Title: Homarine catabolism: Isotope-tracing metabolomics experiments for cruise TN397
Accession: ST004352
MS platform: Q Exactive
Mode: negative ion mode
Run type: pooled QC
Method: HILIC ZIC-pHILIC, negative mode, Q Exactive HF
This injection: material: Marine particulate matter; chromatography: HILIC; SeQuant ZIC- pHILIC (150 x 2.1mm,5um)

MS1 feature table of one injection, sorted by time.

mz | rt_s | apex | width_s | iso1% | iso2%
149.0347 | 1157 | 4.5e4 | 14 | - | -
85.0031 | 1158 | 7.5e4 | 6 | - | -
148.0619 | 1158 | 6.1e4 | 19 | - | -
121.0508 | 1159 | 4.4e5 | 26 | 8 | -
179.0567 | 1159 | 9.7e4 | 18 | - | -
117.0197 | 1159 | 9.1e4 | 5 | - | -
141.0659 | 1159 | 6.7e4 | 41 | - | -
84.0443 | 1159 | 6.7e4 | 43 | - | -
155.0354 | 1159 | 5.6e4 | 15 | - | -
132.0386 | 1159 | 5.4e4 | 22 | - | -
125.0710 | 1159 | 5.1e4 | 41 | - | -
91.0306 | 1159 | 5.1e4 | 15 | - | -
241.0841 | 1159 | 4.1e4 | 6 | - | -
138.0663 | 1160 | 2.2e5 | 84 | - | -
200.0936 | 1160 | 5.9e4 | 73 | - | -
203.0571 | 1160 | 5.6e4 | 6 | - | -
169.0512 | 1160 | 5.3e4 | 9 | - | -
199.0619 | 1160 | 4.9e4 | 26 | - | -
122.0713 | 1161 | 6.4e4 | 32 | - | -
172.0509 | 1161 | 4.4e4 | 7 | - | -
100.9981 | 1161 | 4.2e4 | 12 | - | -
61.0085 | 1162 | 5.5e4 | 14 | - | -
69.0162 | 1162 | 4.7e4 | 6 | - | -
263.9119 | 1162 | 4.3e4 | 11 | - | -
76.0028 | 1164 | 1.9e5 | 40 | - | -
137.0539 | 1164 | 6.1e4 | 26 | - | -
66.0165 | 1165 | 5.0e4 | 15 | - | -
176.0570 | 1166 | 8.8e4 | 4 | - | -
80.0242 | 1166 | 6.7e4 | 30 | - | -
168.0770 | 1166 | 5.7e4 | 8 | - | -
228.0695 | 1166 | 5.0e4 | 23 | - | -
215.0094 | 1166 | 4.9e4 | 16 | - | -
242.1046 | 1166 | 4.2e4 | 10 | - | -
230.1045 | 1166 | 4.1e4 | 10 | - | -
61.0099 | 1167 | 4.2e4 | 13 | - | -
180.0772 | 1168 | 6.4e4 | 34 | - | -
86.0235 | 1168 | 4.4e5 | 6 | - | -
157.0112 | 1170 | 7.6e4 | 48 | - | -
121.0590 | 1170 | 4.5e4 | 7 | - | -
149.0347 | 1170 | 4.3e4 | 15 | - | -
137.0710 | 1170 | 4.0e4 | 20 | - | -
61.0019 | 1171 | 1.8e5 | 3 | - | -
171.1382 | 1171 | 4.8e4 | 55 | - | -
114.0549 | 1171 | 4.3e4 | 21 | - | -
169.0512 | 1172 | 5.7e4 | 22 | - | -
118.0036 | 1172 | 4.7e4 | 20 | - | -
91.0306 | 1172 | 4.7e4 | 7 | - | -
167.0567 | 1172 | 4.4e4 | 44 | - | -
200.0572 | 1172 | 4.0e4 | 6 | - | -
136.9390 | 1174 | 5.1e4 | 8 | - | -
76.9868 | 1176 | 4.9e5 | 4 | - | -
112.0029 | 1176 | 4.3e4 | 27 | - | -
88.0392 | 1177 | 4.7e4 | 17 | - | -
198.0225 | 1178 | 4.0e4 | 6 | - | -
199.0620 | 1179 | 5.3e4 | 7 | - | -
61.0430 | 1179 | 5.1e4 | 17 | - | -
139.0615 | 1179 | 4.3e4 | 24 | - | -
76.9868 | 1180 | 4.2e5 | 4 | - | -
97.0395 | 1180 | 4.1e5 | 57 | - | -
172.0508 | 1180 | 6.4e4 | 11 | - | -
159.0303 | 1180 | 5.8e4 | 13 | - | -
89.9796 | 1180 | 5.6e4 | 25 | - | -
141.0659 | 1180 | 4.8e4 | 18 | - | -
121.0590 | 1180 | 4.1e4 | 7 | - | -
164.0651 | 1180 | 4.0e4 | 14 | - | -
149.0540 | 1181 | 6.0e4 | 70 | - | -
237.0889 | 1181 | 4.7e4 | 10 | - | -
93.0002 | 1181 | 4.6e4 | 30 | - | -
113.0232 | 1181 | 4.6e4 | 22 | - | -
147.0554 | 1183 | 4.6e4 | 22 | - | -
200.0573 | 1183 | 4.0e4 | 19 | - | -
137.0539 | 1185 | 6.3e4 | 10 | - | -
162.0301 | 1185 | 6.0e4 | 26 | - | -
190.0615 | 1185 | 5.3e4 | 12 | - | -
95.0239 | 1186 | 5.2e5 | 137 | - | -
101.0232 | 1186 | 1.9e5 | 233 | - | -
61.0045 | 1186 | 6.4e4 | 21 | - | -
109.9409 | 1186 | 6.4e4 | 73 | - | -
85.0031 | 1186 | 5.8e4 | 32 | - | -
61.0087 | 1186 | 5.6e4 | 12 | - | -
153.0297 | 1186 | 5.1e4 | 27 | - | -
61.0019 | 1188 | 2.5e5 | 8 | - | -
173.1037 | 1189 | 2.4e5 | 20 | - | -
101.0596 | 1189 | 1.8e5 | 311 | - | -
128.0090 | 1189 | 4.5e4 | 8 | - | -
136.9390 | 1190 | 2.8e5 | 5 | - | -
137.9396 | 1190 | 1.5e5 | 120 | - | -
149.0348 | 1190 | 6.0e4 | 10 | - | -
115.0057 | 1190 | 5.8e4 | 51 | - | -
119.0352 | 1190 | 5.3e4 | 50 | - | -
99.0076 | 1190 | 4.9e4 | 88 | - | -
99.0552 | 1190 | 4.8e4 | 96 | - | -
127.0139 | 1190 | 4.7e4 | 9 | - | -
121.0508 | 1191 | 5.0e5 | 50 | - | -
156.9422 | 1191 | 5.0e4 | 19 | - | -
199.0734 | 1191 | 4.6e4 | 9 | - | -
61.0272 | 1192 | 9.4e4 | 7 | - | -
93.0195 | 1192 | 8.5e4 | 21 | - | -
112.0141 | 1192 | 8.3e4 | 23 | - | -
95.0603 | 1192 | 8.1e4 | 57 | - | -
68.0242 | 1192 | 7.3e4 | 27 | - | -
134.8936 | 1192 | 6.3e4 | 15 | - | -
124.0145 | 1192 | 4.6e4 | 10 | - | -
135.9441 | 1193 | 3.4e5 | 147 | - | -
210.0591 | 1193 | 1.4e5 | 20 | - | -
211.9119 | 1193 | 7.3e4 | 8 | - | -
131.0815 | 1193 | 4.8e4 | 25 | - | -
168.0406 | 1194 | 4.7e4 | 17 | - | -
114.0550 | 1194 | 4.7e4 | 25 | - | -
102.9875 | 1195 | 5.9e4 | 91 | - | -
96.0443 | 1197 | 4.5e4 | 12 | - | -
61.0269 | 1198 | 9.7e4 | 46 | - | -
176.0571 | 1198 | 4.9e4 | 16 | - | -
141.0660 | 1198 | 4.8e4 | 43 | - | -
255.1000 | 1198 | 4.1e4 | 10 | - | -
213.0735 | 1199 | 1.1e5 | 11 | - | -
61.0361 | 1199 | 1.0e5 | 35 | - | -
157.0113 | 1200 | 6.2e4 | 165 | - | -
215.0094 | 1200 | 4.5e4 | 17 | - | -
93.0002 | 1200 | 4.2e4 | 7 | - | -
207.9528 | 1200 | 4.0e4 | 26 | - | -
158.0351 | 1201 | 7.2e4 | 51 | - | -
228.0696 | 1201 | 6.1e4 | 59 | - | -
176.0459 | 1201 | 6.1e4 | 21 | - | -
148.0620 | 1201 | 5.0e4 | 11 | - | -
155.0354 | 1201 | 4.9e4 | 38 | - | -
117.0197 | 1204 | 8.9e4 | 29 | - | -
96.0192 | 1204 | 5.5e4 | 33 | - | -
170.0464 | 1206 | 4.4e4 | 19 | - | -
211.9121 | 1206 | 4.4e4 | 7 | - | -
135.0383 | 1206 | 4.0e4 | 52 | - | -
61.0174 | 1206 | 4.0e5 | 4 | - | -
249.9702 | 1206 | 7.0e4 | 88 | - | -
165.0407 | 1206 | 5.0e4 | 12 | - | -
125.0710 | 1208 | 4.3e4 | 7 | - | -
80.0242 | 1208 | 4.9e4 | 39 | - | -
227.0575 | 1208 | 4.1e4 | 8 | - | -
61.0042 | 1209 | 7.1e4 | 15 | - | -
92.0129 | 1209 | 4.9e4 | 18 | - | -
124.0152 | 1209 | 4.2e4 | 9 | - | -
214.0803 | 1210 | 1.1e5 | 34 | - | -
85.0031 | 1210 | 4.8e4 | 8 | - | -
204.0886 | 1211 | 5.1e4 | 24 | - | -
115.0050 | 1211 | 5.0e4 | 12 | - | -
176.0570 | 1211 | 5.0e4 | 6 | - | -
199.0619 | 1211 | 5.0e4 | 18 | - | -
132.0385 | 1211 | 4.8e4 | 15 | - | -
155.0453 | 1211 | 4.6e4 | 36 | - | -
167.0568 | 1211 | 4.3e4 | 6 | - | -
196.0623 | 1212 | 5.1e4 | 39 | - | -
164.0651 | 1212 | 4.6e4 | 11 | - | -
147.0555 | 1212 | 4.2e4 | 19 | - | -
208.9493 | 1212 | 4.1e4 | 11 | - | -
124.0589 | 1213 | 4.2e4 | 5 | - | -
229.0844 | 1213 | 4.1e4 | 4 | - | -
200.0573 | 1215 | 6.1e4 | 44 | - | -
115.0057 | 1215 | 5.8e4 | 6 | - | -
225.0890 | 1215 | 4.5e4 | 12 | - | -
123.0382 | 1215 | 4.1e4 | 7 | - | -
136.9391 | 1216 | 1.3e5 | 6 | - | -
76.9901 | 1217 | 4.9e5 | 58 | - | -
222.9294 | 1217 | 4.9e4 | 8 | - | -
61.0040 | 1220 | 8.8e4 | 12 | - | -
61.0011 | 1220 | 3.5e5 | 11 | - | -
61.0269 | 1221 | 8.4e4 | 21 | - | -
205.1593 | 1221 | 4.4e4 | 10 | - | -
93.0002 | 1222 | 4.0e4 | 24 | - | -
126.0186 | 1224 | 4.0e4 | 13 | - | -
200.0937 | 1225 | 6.7e4 | 31 | - | -
149.0541 | 1225 | 6.3e4 | 72 | - | -
196.0623 | 1225 | 6.0e4 | 31 | - | -
172.0065 | 1225 | 4.3e4 | 9 | - | -
119.0352 | 1226 | 6.2e4 | 27 | - | -
103.0290 | 1226 | 4.3e4 | 8 | - | -
214.0802 | 1227 | 8.2e4 | 17 | - | -
107.0368 | 1228 | 8.0e4 | 52 | - | -
156.9423 | 1228 | 5.1e4 | 79 | - | -
165.0407 | 1228 | 4.4e4 | 9 | - | -
230.1046 | 1228 | 4.0e4 | 8 | - | -
126.0298 | 1229 | 7.6e4 | 15 | - | -
124.0591 | 1229 | 5.1e4 | 12 | - | -
207.9528 | 1229 | 4.3e4 | 18 | - | -
101.0232 | 1230 | 1.9e5 | 42 | - | -
61.0086 | 1230 | 8.0e4 | 28 | - | -
92.0130 | 1230 | 4.8e4 | 60 | - | -
122.0237 | 1230 | 4.6e4 | 17 | - | -
137.0710 | 1230 | 4.5e4 | 11 | - | -
115.0057 | 1230 | 4.5e4 | 8 | - | -
83.0320 | 1230 | 4.2e4 | 6 | - | -
91.0306 | 1232 | 4.6e4 | 19 | - | -
123.0665 | 1232 | 4.3e4 | 17 | - | -
217.0727 | 1232 | 4.2e4 | 8 | - | -
66.0165 | 1233 | 4.5e4 | 19 | - | -
61.0271 | 1234 | 9.5e4 | 18 | - | -
61.0367 | 1234 | 7.7e4 | 31 | - | -
283.2643 | 1234 | 5.3e4 | 74 | - | -
103.0389 | 1234 | 4.8e4 | 46 | - | -
176.0822 | 1235 | 4.9e4 | 19 | - | -
207.9529 | 1235 | 4.0e4 | 9 | - | -
61.9981 | 1236 | 1.1e5 | 31 | - | -
120.0556 | 1237 | 5.1e5 | 104 | 9 | -
101.0596 | 1237 | 1.5e5 | 11 | - | -
199.0620 | 1237 | 5.9e4 | 22 | - | -
218.0680 | 1237 | 4.7e4 | 6 | - | -
108.0443 | 1238 | 6.2e4 | 29 | - | -
203.0933 | 1238 | 6.1e4 | 38 | - | -
118.0036 | 1238 | 5.4e4 | 31 | - | -
93.0195 | 1239 | 4.5e4 | 33 | - | -
204.0885 | 1240 | 5.6e4 | 53 | - | -
155.0355 | 1240 | 5.0e4 | 15 | - | -
169.0512 | 1240 | 4.9e4 | 19 | - | -
147.0555 | 1240 | 4.7e4 | 44 | - | -
148.0619 | 1240 | 4.7e4 | 32 | - | -
61.0430 | 1241 | 5.1e4 | 7 | - | -
146.0714 | 1242 | 1.6e5 | 62 | - | -
132.0386 | 1242 | 5.9e4 | 14 | - | -
158.0715 | 1242 | 5.0e4 | 78 | - | -
165.0407 | 1242 | 4.3e4 | 26 | - | -
180.0772 | 1243 | 4.1e4 | 15 | - | -
82.9598 | 1245 | 4.8e4 | 5 | - | -
91.0306 | 1245 | 4.6e4 | 7 | - | -
203.0569 | 1246 | 5.2e4 | 31 | - | -
76.9688 | 1248 | 7.1e4 | 47 | - | -
96.0444 | 1248 | 5.7e4 | 11 | - | -
256.9465 | 1248 | 4.4e4 | 14 | - | -
112.0029 | 1248 | 4.2e4 | 12 | - | -
95.0239 | 1249 | 4.9e5 | 19 | - | -
214.0800 | 1249 | 9.3e4 | 14 | - | -
172.0508 | 1249 | 5.9e4 | 13 | - | -
205.1593 | 1249 | 5.1e4 | 14 | - | -
141.0659 | 1249 | 4.2e4 | 27 | - | -
61.0266 | 1250 | 7.3e4 | 19 | - | -
167.0567 | 1250 | 4.6e4 | 42 | - | -
215.0095 | 1253 | 4.6e4 | 14 | - | -
121.0590 | 1255 | 5.4e4 | 7 | - | -
82.9598 | 1255 | 4.2e4 | 7 | - | -
89.0133 | 1256 | 1.7e5 | 117 | - | -
68.0242 | 1256 | 5.5e4 | 17 | - | -
176.0571 | 1256 | 4.8e4 | 38 | - | -
93.0276 | 1257 | 5.1e4 | 58 | - | -
82.0399 | 1258 | 5.1e5 | 9 | - | -
213.0734 | 1258 | 7.2e4 | 5 | - | -
214.0810 | 1258 | 7.1e4 | 8 | - | -
177.0411 | 1258 | 6.1e4 | 43 | - | -
61.0174 | 1259 | 3.4e5 | 6 | - | -
61.0085 | 1260 | 1.1e5 | 21 | - | -
125.0710 | 1260 | 5.1e4 | 52 | - | -
80.0242 | 1260 | 4.7e4 | 64 | - | -
136.0142 | 1260 | 4.2e4 | 7 | - | -
93.0195 | 1263 | 4.6e4 | 19 | - | -
61.0358 | 1264 | 1.0e5 | 44 | - | -
176.0822 | 1264 | 5.6e4 | 19 | - | -
178.0727 | 1264 | 4.6e4 | 8 | - | -
82.9598 | 1265 | 6.0e4 | 12 | - | -
162.0301 | 1265 | 5.0e4 | 50 | - | -
115.0056 | 1265 | 4.6e4 | 28 | - | -
135.0383 | 1266 | 4.1e4 | 15 | - | -
61.9981 | 1267 | 8.7e4 | 31 | - | -
61.0106 | 1267 | 4.1e4 | 7 | - | -
61.0018 | 1268 | 2.3e5 | 9 | - | -
171.1383 | 1268 | 4.8e4 | 78 | - | -
61.0175 | 1269 | 2.8e5 | 6 | - | -
148.0619 | 1269 | 4.8e4 | 7 | - | -
174.0778 | 1270 | 6.3e4 | 62 | - | -
263.9118 | 1270 | 4.4e4 | 17 | - | -
66.0165 | 1272 | 5.7e4 | 25 | - | -
207.9528 | 1272 | 4.1e4 | 10 | - | -
99.0552 | 1273 | 5.5e4 | 34 | - | -
61.0430 | 1274 | 4.8e4 | 23 | - | -
61.0040 | 1275 | 7.4e4 | 12 | - | -
208.9495 | 1275 | 7.0e4 | 21 | - | -
96.0443 | 1275 | 4.6e4 | 18 | - | -
185.0463 | 1279 | 4.9e4 | 7 | - | -
180.0771 | 1279 | 4.8e4 | 29 | - | -
225.0891 | 1280 | 4.7e4 | 27 | - | -
117.0447 | 1281 | 6.8e4 | 8 | - | -
155.0453 | 1281 | 6.5e4 | 11 | - | -
108.0444 | 1281 | 5.3e4 | 22 | - | -
165.0408 | 1281 | 5.2e4 | 26 | - | -
153.0296 | 1281 | 4.9e4 | 18 | - | -
200.0573 | 1282 | 5.6e4 | 27 | - | -
141.0659 | 1282 | 5.5e4 | 71 | - | -
61.0174 | 1283 | 4.3e5 | 6 | - | -
88.0393 | 1283 | 4.0e4 | 9 | - | -
61.0368 | 1283 | 7.7e4 | 6 | - | -
158.0351 | 1283 | 5.6e4 | 25 | - | -
213.0877 | 1283 | 4.3e4 | 9 | - | -
174.9404 | 1284 | 4.1e4 | 8 | - | -
182.0564 | 1286 | 4.1e4 | 19 | - | -
61.0043 | 1287 | 5.7e4 | 7 | - | -
107.0368 | 1288 | 6.3e4 | 5 | - | -
118.0036 | 1288 | 5.9e4 | 37 | - | -
146.0543 | 1291 | 7.8e4 | 31 | - | -
172.0508 | 1291 | 4.4e4 | 33 | - | -
103.0389 | 1292 | 4.4e4 | 36 | - | -
155.0354 | 1292 | 4.2e4 | 6 | - | -
93.0446 | 1293 | 7.5e4 | 15 | - | -
61.0430 | 1293 | 5.1e4 | 11 | - | -
99.0076 | 1293 | 5.0e4 | 37 | - | -
136.0142 | 1293 | 4.4e4 | 11 | - | -
160.0702 | 1293 | 4.3e4 | 6 | - | -
126.0186 | 1294 | 4.0e4 | 26 | - | -
228.0696 | 1295 | 4.5e4 | 29 | - | -
61.0368 | 1296 | 7.5e4 | 7 | - | -
93.0002 | 1296 | 5.4e4 | 27 | - | -
114.0550 | 1296 | 4.6e4 | 13 | - | -
124.0532 | 1296 | 4.3e4 | 5 | - | -
205.1594 | 1297 | 4.5e4 | 42 | - | -
115.0057 | 1300 | 4.9e4 | 57 | - | -
148.0620 | 1300 | 4.1e4 | 5 | - | -
82.9598 | 1301 | 6.4e4 | 25 | - | -
256.9466 | 1301 | 4.4e4 | 7 | - | -
214.0803 | 1302 | 8.6e4 | 24 | - | -
222.9296 | 1302 | 4.2e4 | 20 | - | -
108.0385 | 1303 | 1.3e5 | 14 | - | -
174.0778 | 1303 | 6.4e4 | 15 | - | -
168.0408 | 1303 | 6.4e4 | 9 | - | -
169.0512 | 1303 | 5.8e4 | 61 | - | -
226.8793 | 1303 | 5.2e4 | 6 | - | -
68.0242 | 1303 | 5.0e4 | 13 | - | -
147.0555 | 1304 | 4.6e4 | 8 | - | -
114.0549 | 1304 | 4.4e4 | 14 | - | -
213.0734 | 1306 | 7.5e4 | 11 | - | -
137.0710 | 1307 | 4.2e4 | 8 | - | -
117.0195 | 1308 | 1.1e5 | 13 | - | -
61.0271 | 1308 | 1.0e5 | 29 | - | -
121.0590 | 1308 | 4.1e4 | 13 | - | -
66.0165 | 1309 | 5.2e4 | 7 | - | -
243.0999 | 1309 | 4.1e4 | 7 | - | -
134.9809 | 1310 | 2.3e5 | 208 | - | -
143.0354 | 1311 | 6.5e4 | 42 | - | -
101.0232 | 1312 | 1.9e5 | 71 | - | -
61.0087 | 1313 | 1.5e5 | 45 | - | -
61.0430 | 1313 | 4.8e4 | 15 | - | -
88.0392 | 1314 | 4.8e4 | 8 | - | -
125.0709 | 1315 | 4.9e4 | 17 | - | -
200.0938 | 1316 | 6.9e4 | 19 | - | -
147.0555 | 1316 | 5.1e4 | 17 | - | -
96.0443 | 1316 | 5.1e4 | 31 | - | -
176.0571 | 1316 | 4.9e4 | 65 | - | -
190.0616 | 1316 | 4.6e4 | 21 | - | -
211.0735 | 1316 | 4.3e4 | 6 | - | -
76.9901 | 1317 | 5.0e5 | 97 | - | -
155.0354 | 1317 | 4.7e4 | 64 | - | -
122.0237 | 1317 | 4.3e4 | 77 | - | -
86.0235 | 1318 | 5.2e5 | 182 | - | -
216.0888 | 1319 | 1.0e5 | 26 | - | -
201.0777 | 1319 | 1.0e5 | 23 | - | -
61.0368 | 1319 | 7.1e4 | 8 | - | -
199.0620 | 1319 | 5.0e4 | 79 | - | -
199.0733 | 1319 | 4.9e4 | 9 | - | -
172.0067 | 1319 | 4.8e4 | 19 | - | -
207.9528 | 1319 | 4.7e4 | 9 | - | -
108.0322 | 1319 | 4.4e4 | 7 | - | -
107.0368 | 1320 | 7.6e4 | 12 | - | -
167.0567 | 1320 | 4.3e4 | 24 | - | -
156.0405 | 1320 | 4.2e4 | 7 | - | -
225.0890 | 1321 | 6.2e4 | 69 | - | -
112.0029 | 1321 | 5.8e4 | 8 | - | -
232.0839 | 1321 | 4.4e4 | 12 | - | -
107.0239 | 1321 | 4.7e5 | 204 | - | -
115.0291 | 1321 | 1.0e5 | 12 | - | -
174.0665 | 1321 | 8.9e4 | 26 | - | -
196.0624 | 1321 | 8.5e4 | 12 | - | -
191.0932 | 1321 | 6.9e4 | 22 | - | -
121.0590 | 1321 | 6.2e4 | 11 | - | -
162.0300 | 1321 | 5.3e4 | 43 | - | -
124.0393 | 1321 | 4.1e4 | 7 | - | -
113.0233 | 1322 | 4.8e4 | 21 | - | -
93.0199 | 1322 | 4.1e4 | 8 | - | -
88.0393 | 1324 | 5.4e4 | 6 | - | -
84.0443 | 1324 | 5.3e4 | 106 | - | -
112.0505 | 1324 | 5.0e4 | 42 | - | -
203.0568 | 1324 | 4.7e4 | 12 | - | -
164.0651 | 1324 | 4.1e4 | 27 | - | -
61.0359 | 1325 | 9.9e4 | 56 | - | -
171.1383 | 1325 | 4.8e4 | 12 | - | -
180.0772 | 1326 | 5.5e4 | 51 | - | -
169.0511 | 1327 | 6.6e4 | 11 | - | -
176.0822 | 1327 | 5.8e4 | 21 | - | -
143.0704 | 1327 | 4.2e4 | 8 | - | -
61.0270 | 1328 | 8.0e4 | 12 | - | -
213.0734 | 1328 | 7.7e4 | 10 | - | -
126.0185 | 1328 | 4.6e4 | 7 | - | -
214.0807 | 1329 | 6.7e4 | 15 | - | -
158.0715 | 1329 | 5.8e4 | 75 | - | -
122.0712 | 1329 | 5.1e4 | 15 | - | -
68.0242 | 1329 | 5.1e4 | 9 | - | -
156.9422 | 1329 | 4.7e4 | 19 | - | -
61.0039 | 1333 | 7.2e4 | 11 | - | -
112.0029 | 1334 | 4.8e4 | 31 | - | -
127.0139 | 1335 | 5.1e4 | 38 | - | -
124.0141 | 1335 | 4.7e4 | 19 | - | -
214.0808 | 1336 | 7.5e4 | 17 | - | -
217.0725 | 1336 | 4.9e4 | 26 | - | -
61.0087 | 1337 | 1.8e5 | 44 | - | -
93.0195 | 1337 | 4.1e4 | 32 | - | -
210.0782 | 1340 | 5.7e4 | 60 | - | -
168.0770 | 1340 | 5.4e4 | 36 | - | -
91.0306 | 1340 | 5.1e4 | 6 | - | -
